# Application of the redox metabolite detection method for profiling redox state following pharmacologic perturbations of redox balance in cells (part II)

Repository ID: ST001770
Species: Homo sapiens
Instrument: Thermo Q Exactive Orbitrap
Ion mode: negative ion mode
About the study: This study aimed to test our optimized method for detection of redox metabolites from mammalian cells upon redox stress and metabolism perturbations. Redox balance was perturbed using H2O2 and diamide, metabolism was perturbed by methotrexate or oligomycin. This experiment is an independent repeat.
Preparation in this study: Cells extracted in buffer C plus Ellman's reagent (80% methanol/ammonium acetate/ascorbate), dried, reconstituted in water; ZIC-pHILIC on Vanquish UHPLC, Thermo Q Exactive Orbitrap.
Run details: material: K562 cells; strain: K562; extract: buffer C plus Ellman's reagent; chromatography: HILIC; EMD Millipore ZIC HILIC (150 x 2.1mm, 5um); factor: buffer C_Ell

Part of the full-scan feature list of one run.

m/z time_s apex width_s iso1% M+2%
680.954 502 1.4e5 18 - -
239.060 502 1.2e5 6 - -
524.028 502 1.0e5 6 - -
447.018 502 1.0e5 15 - -
229.002 502 9.1e4 4 - -
316.841 502 8.9e4 9 - -
380.986 502 7.5e4 9 - -
483.019 502 6.4e4 6 - -
265.993 502 6.3e4 6 - -
507.003 503 1.0e6 18 - -
509.019 504 6.2e5 18 31 13
134.895 504 4.1e5 28 - -
381.032 504 3.9e5 11 20 -
547.975 504 3.8e5 12 - -
245.126 504 2.2e5 12 - -
339.977 504 1.9e5 17 - -
230.962 504 1.8e5 13 - -
363.038 504 1.8e5 11 - -
290.955 504 1.6e5 8 - -
226.939 504 1.5e5 9 - -
419.988 504 1.2e5 11 - -
403.556 504 1.1e5 4 - -
350.054 504 1.1e5 4 - -
353.054 504 1.1e5 17 - -
277.057 504 1.0e5 6 - -
271.960 504 1.0e5 13 - -
265.148 504 8.5e4 6 - -
376.934 504 7.5e4 6 - -
362.042 504 6.6e4 4 - -
226.905 504 6.5e4 4 - -
224.941 505 1.3e5 6 - -
157.037 506 1.0e6 21 - -
383.048 506 5.5e5 11 21 -
80.917 506 4.7e5 21 - -
309.046 506 3.4e5 11 - -
398.916 506 2.6e5 14 - -
396.918 506 2.5e5 15 - -
260.998 506 2.2e5 16 - -
340.969 506 2.0e5 12 - -
281.052 506 1.7e5 9 - -
176.028 506 1.7e5 13 - -
319.031 506 1.5e5 8 - -
357.068 506 1.3e5 6 - -
462.005 506 1.3e5 9 - -
422.004 506 1.1e5 11 - -
222.992 506 1.1e5 8 - -
227.087 506 1.0e5 6 - -
365.054 506 1.0e5 6 - -
288.993 506 1.0e5 6 - -
269.962 506 9.7e4 11 - -
681.957 506 9.2e4 4 - -
271.023 506 8.9e4 11 - -
392.912 506 8.8e4 6 - -
380.089 506 8.7e4 15 - -
483.987 506 8.6e4 4 - -
370.015 506 8.4e4 4 - -
263.041 506 8.2e4 13 - -
143.071 506 7.7e4 13 - -
259.985 506 7.7e4 9 - -
509.000 506 7.3e4 9 - -
330.040 506 6.9e4 11 - -
419.068 506 6.6e4 6 - -
331.054 506 6.4e4 4 - -
348.981 506 6.3e4 11 - -
344.110 506 6.1e4 13 - -
320.092 507 1.8e5 11 - -
288.956 507 1.1e5 13 - -
145.008 508 7.1e5 9 - -
260.980 508 6.1e5 10 - -
246.057 508 5.8e5 15 - -
337.042 508 3.2e5 9 - -
216.994 508 3.1e5 11 - -
396.932 508 2.5e5 10 - -
401.058 508 2.2e5 7 - -
291.036 508 1.8e5 5 - -
351.075 508 1.8e5 8 - -
211.986 508 1.7e5 21 - -
390.915 508 1.7e5 6 - -
465.028 508 1.4e5 12 - -
332.056 508 1.3e5 17 - -
316.068 508 1.2e5 9 - -
608.088 508 1.1e5 6 - -
398.928 508 1.1e5 8 - -
374.938 508 9.7e4 11 - -
482.116 508 9.4e4 9 - -
359.049 508 8.3e4 9 - -
456.887 508 7.3e4 6 - -
284.125 508 6.4e4 9 - -
258.982 509 6.8e5 8 - -
247.041 509 2.6e5 13 - -
144.007 510 1.0e6 15 - -
214.997 510 8.2e5 13 - -
182.988 510 5.2e5 11 - -
124.988 510 4.4e5 15 - -
546.958 510 3.2e5 16 11 8
226.982 510 2.9e5 15 - -
218.052 510 2.8e5 15 - -
248.055 510 2.1e5 17 - -
239.077 510 1.9e5 11 - -
268.801 510 1.7e5 9 - -
